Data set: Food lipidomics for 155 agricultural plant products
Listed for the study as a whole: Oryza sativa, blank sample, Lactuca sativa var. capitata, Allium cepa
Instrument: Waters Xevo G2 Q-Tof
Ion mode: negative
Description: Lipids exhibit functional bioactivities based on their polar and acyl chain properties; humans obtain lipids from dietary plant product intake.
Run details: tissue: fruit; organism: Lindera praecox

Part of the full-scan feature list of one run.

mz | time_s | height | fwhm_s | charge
793.4371 | 521 | 2.7e2 | 1 | -
763.4569 | 521 | 2.1e2 | 2 | -
101.9317 | 521 | 2.0e2 | 5 | -
760.4764 | 521 | 1.9e2 | 2 | -
756.5651 | 521 | 1.7e2 | 2 | -
320.7168 | 521 | 5.1e2 | 1 | -
322.7157 | 521 | 3.4e2 | 3 | -
197.8096 | 521 | 6.3e2 | 3 | -
195.8112 | 521 | 2.1e2 | 2 | -
734.4649 | 521 | 5.8e2 | 3 | -
780.4398 | 521 | 3.0e2 | 2 | -
757.4507 | 521 | 1.7e2 | 3 | -
753.5365 | 521 | 1.6e2 | 2 | -
769.5678 | 522 | 2.4e2 | 2 | -
674.4842 | 522 | 1.9e2 | 4 | -
694.4478 | 522 | 4.8e2 | 2 | -
758.4644 | 522 | 3.5e2 | 4 | -
299.2029 | 522 | 4.7e2 | 5 | -
755.5712 | 522 | 2.3e2 | 1 | -
729.4275 | 522 | 1.9e2 | 3 | -
221.8462 | 522 | 1.6e2 | 3 | -
320.7156 | 523 | 3.5e2 | 3 | -
784.5941 | 523 | 1.5e2 | 2 | -
195.8077 | 523 | 2.0e2 | 3 | -
123.0552 | 523 | 2.9e2 | 5 | -
735.4641 | 524 | 2.2e2 | 3 | -
324.7136 | 524 | 2.1e2 | 1 | -
142.8812 | 524 | 2.0e2 | 2 | -
694.4570 | 524 | 3.5e2 | 7 | -
673.4722 | 525 | 6.2e2 | 5 | -
778.4218 | 525 | 1.7e2 | 3 | -
134.0352 | 525 | 2.7e2 | 2 | -
159.9702 | 525 | 1.9e2 | 2 | -
107.0226 | 525 | 2.7e2 | 3 | -
199.8065 | 525 | 1.7e2 | 2 | -
739.4498 | 526 | 2.1e2 | 3 | -
320.7212 | 526 | 4.4e2 | 1 | -
121.0410 | 526 | 2.0e2 | 2 | -
219.8440 | 526 | 2.6e2 | 2 | -
428.6326 | 526 | 2.4e2 | 3 | -
142.8781 | 526 | 1.8e2 | 3 | -
201.9555 | 526 | 1.7e2 | 2 | -
197.8079 | 526 | 3.4e2 | 4 | -
162.8908 | 526 | 1.9e2 | 1 | -
697.4834 | 527 | 6.0e2 | 3 | -
142.8846 | 527 | 2.2e2 | 3 | -
699.4962 | 527 | 3.0e2 | 4 | -
146.9637 | 528 | 6.6e2 | 2 | -
195.8068 | 528 | 5.6e2 | 2 | -
694.4507 | 528 | 4.8e2 | 3 | -
123.0558 | 528 | 2.1e2 | 1 | -
144.8820 | 528 | 3.7e2 | 4 | -
187.9368 | 528 | 2.2e2 | 3 | -
101.9333 | 528 | 1.6e2 | 3 | -
893.8263 | 528 | 1.6e2 | 2 | -
698.4847 | 529 | 2.6e2 | 3 | -
180.8356 | 529 | 6.6e2 | 1 | -
322.7141 | 529 | 3.2e2 | 4 | -
739.4347 | 529 | 1.9e2 | 2 | -
757.4629 | 530 | 2.4e2 | 1 | -
780.4429 | 530 | 2.3e2 | 5 | -
121.0363 | 530 | 1.6e2 | 2 | -
197.8094 | 530 | 4.3e2 | 3 | -
324.7096 | 530 | 2.2e2 | 2 | -
146.8788 | 530 | 1.7e2 | 3 | -
739.4644 | 530 | 5.7e2 | 1 | -
893.8123 | 530 | 2.6e2 | 2 | -
757.4543 | 531 | 2.1e2 | 2 | -
670.4613 | 531 | 3.5e2 | 3 | -
221.8453 | 531 | 3.0e2 | 3 | -
319.2297 | 531 | 2.1e2 | 2 | -
734.4514 | 532 | 3.7e2 | 3 | -
758.4572 | 532 | 3.6e2 | 2 | -
146.9673 | 532 | 2.4e2 | 4 | -
691.4283 | 532 | 1.9e2 | 3 | -
299.2018 | 533 | 6.1e2 | 5 | -
759.4612 | 533 | 3.6e2 | 2 | -
195.8110 | 533 | 3.9e2 | 1 | -
893.8463 | 533 | 2.8e2 | 2 | -
142.8836 | 533 | 2.7e2 | 4 | -
755.5577 | 533 | 2.1e2 | 3 | -
791.4168 | 534 | 3.1e2 | 2 | -
322.7152 | 534 | 2.2e2 | 4 | -
756.4508 | 535 | 4.0e2 | 1 | -
761.4481 | 535 | 3.2e2 | 2 | -
735.4763 | 535 | 5.2e2 | 1 | -
783.5849 | 535 | 2.3e2 | 1 | -
130.0378 | 535 | 2.4e2 | 2 | -
698.4859 | 536 | 4.7e2 | 4 | -
771.3851 | 536 | 2.1e2 | 2 | -
144.8821 | 536 | 3.4e2 | 2 | -
739.4562 | 536 | 1.5e2 | 4 | -
299.2022 | 536 | 4.4e2 | 2 | -
324.7167 | 536 | 3.1e2 | 2 | -
758.4617 | 537 | 3.0e2 | 2 | -
754.4482 | 537 | 2.2e2 | 1 | -
134.0354 | 537 | 1.9e2 | 2 | -
756.4522 | 537 | 3.8e2 | 2 | -
753.4161 | 537 | 2.3e2 | 3 | -
485.2758 | 537 | 1.8e2 | 2 | -
673.4773 | 538 | 5.1e2 | 7 | -
197.8094 | 538 | 2.7e2 | 2 | -
691.4403 | 538 | 2.4e2 | 3 | -
755.4363 | 538 | 1.6e2 | 3 | -
199.8058 | 539 | 2.2e2 | 3 | -
137.0330 | 539 | 1.9e2 | 2 | -
144.8803 | 539 | 3.6e2 | 4 | -
755.5634 | 539 | 4.9e2 | 3 | -
734.4559 | 539 | 4.6e2 | 2 | -
162.8955 | 539 | 1.6e2 | 2 | -
109.0414 | 540 | 6.7e2 | 2 | -
756.4407 | 540 | 3.5e2 | 3 | -
146.0354 | 540 | 3.3e2 | 2 | -
102.9360 | 540 | 2.6e2 | 3 | -
772.4030 | 540 | 2.6e2 | 2 | -
760.4846 | 540 | 2.0e2 | 2 | -
142.8843 | 540 | 3.5e2 | 3 | -
320.7193 | 540 | 3.0e2 | 2 | -
780.4557 | 540 | 2.6e2 | 2 | -
699.4968 | 541 | 1.7e2 | 2 | -
144.9261 | 541 | 1.6e2 | 4 | -
757.4529 | 541 | 2.3e2 | 2 | -
106.0416 | 541 | 1.6e2 | 2 | -
758.4592 | 542 | 3.3e2 | 8 | -
121.0427 | 542 | 1.6e2 | 2 | -
756.4616 | 542 | 5.5e2 | 4 | -
159.9723 | 542 | 2.1e2 | 2 | -
169.8781 | 542 | 2.0e2 | 2 | -
320.7177 | 543 | 4.4e2 | 1 | -
144.8828 | 543 | 4.2e2 | 2 | -
142.8841 | 543 | 2.3e2 | 1 | -
729.4268 | 543 | 2.0e2 | 2 | -
124.0527 | 543 | 2.4e2 | 3 | -
199.8054 | 543 | 2.0e2 | 3 | -
670.4510 | 544 | 4.4e2 | 3 | -
159.9763 | 544 | 2.1e2 | 2 | -
783.5935 | 544 | 3.2e2 | 5 | -
885.7378 | 544 | 2.5e2 | 2 | -
136.0520 | 544 | 2.1e2 | 4 | -
106.0423 | 544 | 1.9e2 | 1 | -
757.4531 | 544 | 1.9e2 | 1 | -
109.0430 | 544 | 5.4e2 | 2 | -
673.4848 | 545 | 4.1e2 | 2 | -
760.4664 | 545 | 1.6e2 | 3 | -
763.4590 | 545 | 1.8e2 | 4 | -
219.8467 | 545 | 2.9e2 | 3 | -
109.0409 | 545 | 6.1e2 | 6 | -
698.4808 | 545 | 4.2e2 | 2 | -
771.4127 | 545 | 3.6e2 | 2 | -
107.0270 | 546 | 2.7e2 | 2 | -
299.2008 | 546 | 7.2e2 | 3 | -
322.7166 | 546 | 3.1e2 | 4 | -
197.8094 | 546 | 3.8e2 | 3 | -
144.8805 | 546 | 3.8e2 | 2 | -
324.7125 | 546 | 2.6e2 | 2 | -
729.4390 | 546 | 2.0e2 | 2 | -
734.4630 | 547 | 3.5e2 | 5 | -
144.8848 | 547 | 2.9e2 | 3 | -
106.0411 | 547 | 2.1e2 | 2 | -
320.7220 | 547 | 3.7e2 | 3 | -
694.4590 | 548 | 3.9e2 | 3 | -
101.9337 | 548 | 1.7e2 | 4 | -
753.4234 | 548 | 1.6e2 | 3 | -
780.4502 | 548 | 3.4e2 | 1 | -
187.9413 | 548 | 3.9e2 | 2 | -
739.4525 | 548 | 3.4e2 | 3 | -
106.0412 | 548 | 2.3e2 | 2 | -
697.4780 | 549 | 5.4e2 | 5 | -
159.9781 | 549 | 2.0e2 | 2 | -
116.0264 | 549 | 1.6e2 | 2 | -
197.8080 | 549 | 4.8e2 | 3 | -
693.4545 | 549 | 6.7e2 | 3 | -
756.4378 | 549 | 6.0e2 | 1 | -
698.4753 | 549 | 4.4e2 | 3 | -
182.8365 | 549 | 1.7e2 | 2 | -
771.3910 | 550 | 1.6e2 | 3 | -
782.4606 | 550 | 1.6e2 | 2 | -
123.0585 | 551 | 3.8e2 | 1 | -
142.8831 | 551 | 3.7e2 | 5 | -
144.8816 | 551 | 3.8e2 | 6 | -
106.0436 | 551 | 2.8e2 | 2 | -
694.4475 | 552 | 4.0e2 | 2 | -
221.8393 | 552 | 1.8e2 | 2 | -
698.4871 | 553 | 3.0e2 | 3 | -
134.0362 | 553 | 1.8e2 | 2 | -
142.8849 | 553 | 3.4e2 | 12 | -
322.7154 | 553 | 4.4e2 | 3 | -
758.4652 | 553 | 3.3e2 | 1 | 1
783.5882 | 553 | 2.1e2 | 3 | -
734.4565 | 554 | 5.2e2 | 2 | -
759.4900 | 554 | 3.8e2 | 1 | -
320.7161 | 554 | 3.7e2 | 2 | -
771.4035 | 554 | 2.0e2 | 2 | -
199.8073 | 554 | 2.4e2 | 2 | -
693.4554 | 555 | 5.8e2 | 3 | -
694.4518 | 555 | 3.2e2 | 2 | -
148.0477 | 555 | 2.7e2 | 2 | -
691.4318 | 555 | 2.1e2 | 3 | -
221.8465 | 555 | 2.0e2 | 2 | -
146.9658 | 556 | 4.1e2 | 2 | -
